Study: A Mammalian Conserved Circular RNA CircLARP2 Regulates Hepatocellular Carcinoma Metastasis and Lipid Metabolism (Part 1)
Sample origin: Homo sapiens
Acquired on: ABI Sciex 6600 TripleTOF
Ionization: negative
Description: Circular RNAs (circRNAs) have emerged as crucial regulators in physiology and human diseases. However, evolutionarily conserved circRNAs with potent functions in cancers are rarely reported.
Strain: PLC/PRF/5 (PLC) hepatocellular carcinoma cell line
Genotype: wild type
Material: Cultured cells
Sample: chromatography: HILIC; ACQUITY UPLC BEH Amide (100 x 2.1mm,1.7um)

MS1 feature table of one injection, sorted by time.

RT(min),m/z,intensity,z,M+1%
0.06,224.8039,1.2e5,-,-
0.55,305.0830,1.6e5,-,-
0.77,401.0795,6.5e5,-,-
0.77,215.8687,4.7e5,-,-
0.77,231.9319,3.4e5,-,-
0.77,265.8517,3.3e5,-,-
0.77,217.8657,3.1e5,-,-
0.77,267.8487,1.9e5,-,-
0.78,329.0313,5.1e5,-,-
0.78,311.0207,1.5e5,-,-
0.78,357.0890,1.3e5,-,-
0.80,210.8423,1.2e6,-,-
0.80,272.7957,1.1e6,-,-
0.80,208.8453,9.5e5,-,-
0.80,324.7635,9.5e5,-,-
0.80,218.1036,8.8e5,-,-
0.80,267.0742,8.5e5,-,-
0.80,222.0773,6.6e5,-,-
0.80,212.8394,5.6e5,-,-
0.80,252.0882,4.6e5,-,-
0.80,282.0851,1.7e5,-,-
0.82,243.0627,5.5e5,-,-
0.82,375.0319,2.7e5,-,-
0.83,295.0653,9.7e5,-,-
0.83,357.0562,8.2e5,-,-
0.83,228.9032,8.0e5,-,-
0.83,308.9170,7.2e5,-,-
0.83,240.9292,7.2e5,-,-
0.83,261.0421,5.9e5,-,-
0.83,230.9003,5.3e5,-,-
0.83,240.0228,5.0e5,-,-
0.83,500.8539,4.6e5,-,-
0.83,289.0686,2.3e5,-,-
0.83,242.0805,2.1e5,-,-
0.83,214.0488,1.7e5,-,-
0.83,289.1024,1.5e5,-,-
0.85,374.9078,1.2e6,-,-
0.85,224.9996,8.5e5,-,-
0.85,458.8695,7.8e5,-,-
0.85,510.8830,7.6e5,-,-
0.85,322.8941,6.8e5,-,-
0.85,588.8995,6.7e5,-,-
0.85,202.0486,6.6e5,-,-
0.85,316.0423,6.4e5,-,-
0.85,282.0604,5.8e5,-,-
0.85,526.8568,5.2e5,-,-
0.85,254.9063,5.0e5,-,-
0.85,390.8818,4.7e5,-,-
0.85,342.0890,4.4e5,-,-
0.85,384.0302,4.3e5,-,-
0.85,594.8447,4.2e5,-,-
0.85,333.0928,4.0e5,-,-
0.85,339.0585,4.0e5,-,-
0.85,227.0775,3.8e5,-,-
0.85,662.8328,3.8e5,-,-
0.85,402.0381,3.7e5,-,-
0.85,350.9465,3.7e5,-,-
0.85,646.8578,3.6e5,-,-
0.85,216.0314,3.5e5,-,-
0.85,254.0264,3.0e5,-,-
0.85,245.0939,2.8e5,-,-
0.85,714.8460,2.6e5,-,-
0.85,392.8791,2.6e5,-,-
0.85,460.8674,2.3e5,-,-
0.85,270.0368,2.1e5,-,-
0.85,654.7990,1.9e5,-,-
0.85,282.9585,1.4e5,-,-
0.85,535.9790,1.1e5,-,-
0.85,706.8122,1.1e5,-,-
0.87,468.8985,1.1e6,-,-
0.87,536.8860,9.6e5,1,10
0.87,292.9877,9.3e5,-,-
0.87,360.9755,9.0e5,-,-
0.87,269.0887,7.3e5,-,-
0.87,356.1226,6.2e5,-,-
0.87,604.8738,5.8e5,-,-
0.87,428.9628,5.1e5,-,-
0.87,204.0667,4.7e5,-,-
0.87,232.0596,4.1e5,-,-
0.87,672.8611,3.9e5,-,-
0.87,740.8497,3.4e5,-,-
0.87,322.0143,3.0e5,-,-
0.87,390.0019,2.9e5,-,-
0.87,264.0289,2.6e5,-,-
0.87,564.9379,2.3e5,-,-
0.87,292.0813,2.2e5,-,-
0.87,236.0792,2.1e5,-,-
0.87,457.9901,2.0e5,-,-
0.87,876.8233,1.9e5,-,-
0.87,287.0449,1.9e5,-,-
0.87,400.0039,1.6e5,-,-
0.87,784.8757,1.5e5,-,-
0.87,621.9749,1.5e5,-,-
0.87,334.9211,1.3e5,-,-
0.87,434.9083,1.3e5,-,-
0.87,541.9509,1.2e5,-,-
0.87,311.1189,1.2e5,-,-
0.87,240.9736,1.2e5,-,-
0.87,315.0974,1.1e5,-,-
0.87,332.0168,1.0e5,-,-
0.87,792.8626,1.0e5,-,-
0.89,445.0767,8.1e5,-,-
0.89,201.0382,7.0e5,-,-
0.89,202.1085,5.4e5,-,-
0.89,365.1190,5.4e5,-,-
0.89,484.8725,5.2e5,-,-
0.89,416.8846,4.9e5,-,-
0.89,620.8479,4.4e5,-,-
0.89,444.9370,4.1e5,-,-
0.89,376.9494,3.9e5,-,-
0.89,512.9249,3.6e5,-,-
0.89,280.9093,3.5e5,-,-
0.89,580.9125,3.5e5,-,-
0.89,756.8238,3.4e5,-,-
0.89,688.8359,3.4e5,-,-
0.89,258.0991,3.2e5,-,-
0.89,335.1118,3.2e5,-,-
0.89,230.0652,3.1e5,-,-
0.89,648.8999,2.5e5,-,-
0.89,287.1411,2.5e5,-,-
0.89,772.7981,2.1e5,-,-
0.89,732.8622,2.0e5,-,-
0.89,824.8109,1.9e5,-,-
0.89,381.1171,1.5e5,-,-
0.89,459.0929,1.5e5,-,-
0.89,868.8371,1.3e5,-,-
0.89,418.0122,1.2e5,-,-
0.89,556.9504,1.1e5,-,-
0.89,405.0019,1.0e5,-,-
0.89,557.9259,1.0e5,-,-
0.89,307.1132,9.5e4,-,-
0.91,552.8601,6.3e5,-,-
0.91,348.8971,4.9e5,-,-
0.91,568.8363,3.3e5,-,-
0.91,596.8867,3.0e5,-,-
0.91,636.8239,2.9e5,-,-
0.91,528.8988,2.9e5,-,-
0.91,704.8110,2.8e5,-,-
0.91,308.9617,2.5e5,-,-
0.91,664.8742,2.5e5,-,-
0.91,460.9115,2.2e5,-,-
0.91,748.8350,1.7e5,-,-
0.91,832.7969,1.5e5,-,-
0.91,242.1015,1.4e5,-,-
0.91,473.9638,1.2e5,-,-
0.91,337.9885,1.1e5,-,-
0.91,788.7722,1.1e5,-,-
0.92,392.9236,2.2e5,-,-
0.92,612.8607,2.0e5,-,-
0.92,680.8485,1.7e5,-,-
0.92,544.8727,1.4e5,-,-
0.92,696.8227,1.1e5,-,-
0.92,584.8082,1.1e5,-,-
0.92,313.1207,1.1e5,-,-
0.92,626.7927,1.0e5,-,-
0.94,242.1768,4.3e5,-,-
0.94,249.0235,4.1e5,1,13
0.94,432.8583,1.8e5,-,-
0.94,364.8710,1.4e5,-,-
0.94,516.8208,1.1e5,-,-
0.96,232.0445,2.4e5,-,-
0.96,232.0985,9.4e4,-,-
0.99,263.8785,1.8e5,-,-
0.99,265.8762,1.5e5,-,-
1.01,420.2523,3.9e5,1,22
1.01,464.2790,1.6e5,-,-
1.03,374.2466,8.6e5,1,24
1.03,488.2403,1.3e5,1,23
1.05,236.0792,1.1e6,1,8
1.06,304.0485,4.0e5,1,17
1.08,218.9826,4.1e5,-,-
1.08,223.0289,2.0e5,-,-
1.08,239.0604,1.1e5,-,-
1.10,221.1553,3.4e5,1,15
1.10,220.1473,3.1e5,-,-
1.10,361.1649,2.3e5,1,22
1.10,208.9538,1.1e5,-,-
1.12,293.1771,1.1e6,1,19
1.12,236.1060,5.9e5,1,14
1.12,239.1295,5.6e5,1,14
1.12,297.1542,2.1e5,1,19
1.12,369.1481,1.5e5,1,22
1.12,248.0097,1.1e5,-,-
1.14,301.1603,6.4e5,1,15
1.14,267.1724,1.9e5,1,18
1.14,244.1385,1.3e5,-,-
1.14,312.1264,1.2e5,-,-
1.14,390.2415,1.0e5,-,-
1.15,341.1471,1.4e5,-,-
1.15,277.1854,9.8e4,-,-
1.19,666.0628,5.3e5,1,49
1.21,311.1699,6.8e5,1,19
1.24,619.2915,5.4e5,1,35
1.24,555.2751,1.9e5,1,34
1.24,434.2386,1.7e5,1,27
1.24,315.1761,1.4e5,-,-
1.26,568.2705,1.3e5,1,55
1.26,291.2011,1.1e5,-,-
1.26,360.2229,9.4e4,-,-
1.28,410.2386,1.2e5,-,-
1.32,277.1455,7.4e5,1,16
1.32,345.1333,2.1e5,1,23
1.32,586.3174,1.9e5,1,32
1.32,386.2385,1.3e5,1,23
1.32,354.9585,1.1e5,-,-
1.32,398.2674,1.1e5,-,-
1.33,293.1804,5.7e5,1,15
1.33,526.2599,1.4e5,1,38
1.35,325.1856,8.6e5,1,21
1.35,498.2648,3.8e5,1,30
1.35,595.2913,1.0e5,1,33
1.37,427.2867,1.9e5,1,30
1.39,227.2020,1.5e5,-,-
1.41,512.3011,7.1e5,1,27
1.41,452.2802,2.7e5,1,24
1.41,248.1663,9.6e4,-,-
1.44,552.3112,6.6e5,1,34
1.44,680.3205,2.8e5,1,43
1.44,640.3281,2.6e5,1,52
1.44,748.3079,1.3e5,-,-
1.44,609.4027,1.3e5,-,-
1.44,810.2743,1.1e5,-,-
1.48,621.3066,4.9e5,1,37
1.48,660.2556,2.8e5,1,44
1.48,253.2179,2.7e5,-,-
1.48,566.3119,2.5e5,1,33
1.48,327.2340,1.8e5,-,-
1.48,736.2633,1.2e5,-,-
1.48,378.2873,1.1e5,-,-
1.48,668.2753,1.1e5,-,-
1.48,790.2129,9.5e4,-,-
1.49,606.3047,4.0e5,1,29
1.49,362.2383,3.1e5,-,-
1.49,571.2905,3.1e5,1,29
1.49,616.3276,2.6e5,1,40
1.49,674.2922,2.5e5,-,-
1.49,654.2391,2.2e5,1,38
1.49,722.2255,1.9e5,-,-
1.49,582.2386,1.6e5,-,-
1.49,742.2841,1.4e5,-,-
1.49,305.2165,1.3e5,-,-
1.51,592.2678,9.4e5,1,31
1.51,339.2010,6.5e5,1,23
1.51,528.3101,3.7e5,1,30
1.51,620.2625,2.5e5,1,39
1.51,656.3204,1.5e5,-,-
1.51,728.2424,1.5e5,-,-
1.51,221.1549,1.5e5,-,-
1.51,539.2505,1.4e5,-,-
1.51,233.1552,9.8e4,-,-
1.51,496.3062,9.6e4,-,-
1.53,478.2601,2.4e5,1,33
1.53,518.2515,1.6e5,-,-
1.53,665.2947,1.1e5,-,-
1.53,337.2067,1.0e5,-,-
1.53,362.7158,9.9e4,-,-
1.53,388.8754,9.4e4,-,-
1.55,630.2383,1.6e5,-,-
1.55,554.3271,1.6e5,-,-
1.55,303.2339,1.3e5,-,-
1.55,632.3201,1.2e5,-,-
1.55,682.3363,1.0e5,-,-
1.55,456.2419,9.8e4,-,-
1.57,614.3481,7.4e5,1,36
1.57,568.2679,5.7e5,1,21
1.57,698.2262,1.1e5,-,-
1.57,704.2425,1.1e5,-,-
1.57,592.3274,1.0e5,-,-
1.58,485.2844,1.1e6,1,30
1.58,528.2747,8.6e5,1,33
1.58,504.3112,4.1e5,1,31
1.58,636.2558,1.8e5,-,-
1.58,483.2746,1.4e5,-,-
1.58,596.2626,1.4e5,-,-
1.60,250.1455,3.1e5,-,-
1.60,526.3171,2.9e5,1,26
1.60,407.3293,1.1e5,-,-
1.62,526.2956,8.6e5,1,34
1.62,509.2902,7.5e5,1,29
1.62,522.2854,3.2e5,1,30
1.62,408.2534,1.6e5,-,-
1.62,466.2957,9.6e4,-,-
1.64,476.2801,4.5e5,1,25
1.64,554.2905,2.9e5,1,28
1.64,544.2676,1.3e5,1,33
1.64,577.2780,1.2e5,-,-
1.64,504.2754,1.1e5,-,-
1.66,594.2837,1.1e5,-,-
1.67,492.3114,1.9e5,1,34
1.67,284.2240,1.4e5,1,18
1.67,482.8785,1.0e5,-,-
1.69,552.3328,6.6e5,1,30
1.71,623.3224,2.5e5,1,37
1.71,249.1503,2.3e5,1,15
1.71,510.3217,2.3e5,1,23
1.73,590.3485,4.7e5,1,33
1.73,582.8826,1.2e5,-,-
1.75,473.2844,5.4e5,1,29
1.75,530.3261,1.1e5,-,-
1.75,450.3007,9.6e4,-,-
1.76,464.2800,2.0e5,1,32
1.76,321.2116,1.8e5,1,24
1.78,808.4586,1.5e5,-,-
1.78,294.9542,1.1e5,-,-
1.80,529.2216,2.4e5,1,28
1.80,420.9081,1.1e5,-,-
1.82,493.2448,2.0e5,1,34
1.82,550.8660,9.5e4,-,-
1.83,502.2956,4.2e5,1,33
1.83,568.3272,3.3e5,-,-
1.83,552.3111,1.3e5,1,35
1.83,519.2537,1.3e5,-,-
1.85,347.1727,1.1e6,1,21
1.85,529.2822,8.5e5,1,35
1.85,301.1670,5.1e5,1,16
1.85,539.2504,4.7e5,-,-
1.85,417.1365,4.7e5,1,25
1.85,446.0899,2.6e5,-,-
1.85,444.3345,2.4e5,1,35
1.85,530.3051,2.3e5,-,-
1.85,391.1372,2.2e5,-,-
1.85,436.0610,2.0e5,-,-
1.85,422.2690,2.0e5,-,-
1.85,656.2525,1.8e5,-,-
1.85,512.3218,1.1e5,-,-
1.85,598.2915,9.7e4,-,-
1.87,255.2336,7.4e5,1,25
1.87,676.3080,6.5e5,1,40
1.87,670.2912,3.3e5,-,-
1.87,806.2668,3.2e5,1,40
1.87,738.2788,3.1e5,-,-
1.87,812.2822,1.8e5,-,-
1.87,874.2528,1.6e5,-,-
1.87,942.2402,1.3e5,-,-
1.87,880.2704,1.1e5,-,-
1.87,337.1438,1.1e5,-,-
1.87,508.3063,9.7e4,-,-
1.89,744.2959,3.1e5,-,-
1.89,449.2689,1.6e5,-,-
1.89,557.3230,1.2e5,-,-
1.89,1103.6530,1.2e5,-,-
1.89,347.2272,1.1e5,-,-
1.89,569.3306,9.9e4,-,-
1.90,416.2817,2.1e5,-,-
1.90,616.3638,1.2e5,-,-
1.92,383.3291,2.6e5,-,-
1.92,1061.6817,2.2e5,1,55
1.92,395.2484,2.0e5,-,-
1.92,739.2819,1.1e5,-,-
1.94,900.2691,1.9e5,-,-
1.94,534.3216,1.9e5,-,-
1.94,582.2381,1.5e5,-,-
1.96,281.2494,1.1e6,1,21
1.96,594.3431,8.3e5,1,28
1.96,696.3069,4.8e5,1,33
1.96,470.3504,1.7e5,-,-
1.96,680.3284,1.5e5,-,-
1.96,335.2275,1.3e5,-,-
1.96,968.2556,1.2e5,-,-
1.96,618.3163,1.1e5,-,-
1.96,558.3170,1.1e5,-,-
1.96,973.6279,9.6e4,-,-
1.98,702.3239,8.2e5,1,40
1.98,764.2941,4.5e5,-,-
1.98,770.3112,3.7e5,1,47
1.98,1087.6978,2.9e5,1,57
1.98,480.2750,2.9e5,-,-
1.98,556.3200,2.8e5,-,-
1.98,528.3111,2.4e5,-,-
1.98,588.2548,2.0e5,-,-
1.98,624.3065,1.7e5,1,34
1.98,566.5987,1.2e5,-,-
1.98,224.8038,1.2e5,-,-
1.99,520.2673,4.1e5,1,19
1.99,832.2818,3.6e5,1,59
1.99,1155.6849,2.0e5,1,86
1.99,231.9320,1.9e5,-,-
1.99,838.2984,1.8e5,-,-
1.99,667.3101,1.6e5,-,-
1.99,583.3388,1.6e5,-,-
1.99,692.2941,1.2e5,-,-
1.99,391.2729,1.2e5,-,-
1.99,397.3082,1.1e5,-,-
1.99,1223.6731,1.1e5,-,-
1.99,748.3161,1.0e5,-,-
1.99,718.2964,9.7e4,-,-
2.01,409.3447,6.2e5,1,25
2.01,477.3326,1.0e5,-,-
2.03,574.2781,2.1e5,-,-
2.03,765.2975,1.7e5,-,-
2.03,421.2642,1.4e5,-,-
2.03,642.3798,1.3e5,-,-
2.03,754.2647,1.0e5,-,-
2.05,390.2696,3.9e5,-,-
2.05,999.6445,1.4e5,1,69
2.06,608.2543,3.1e5,-,-
2.06,554.3483,2.7e5,-,-
2.06,682.2595,2.0e5,1,31
2.06,750.2452,1.1e5,-,-
2.08,546.2835,1.2e6,1,24
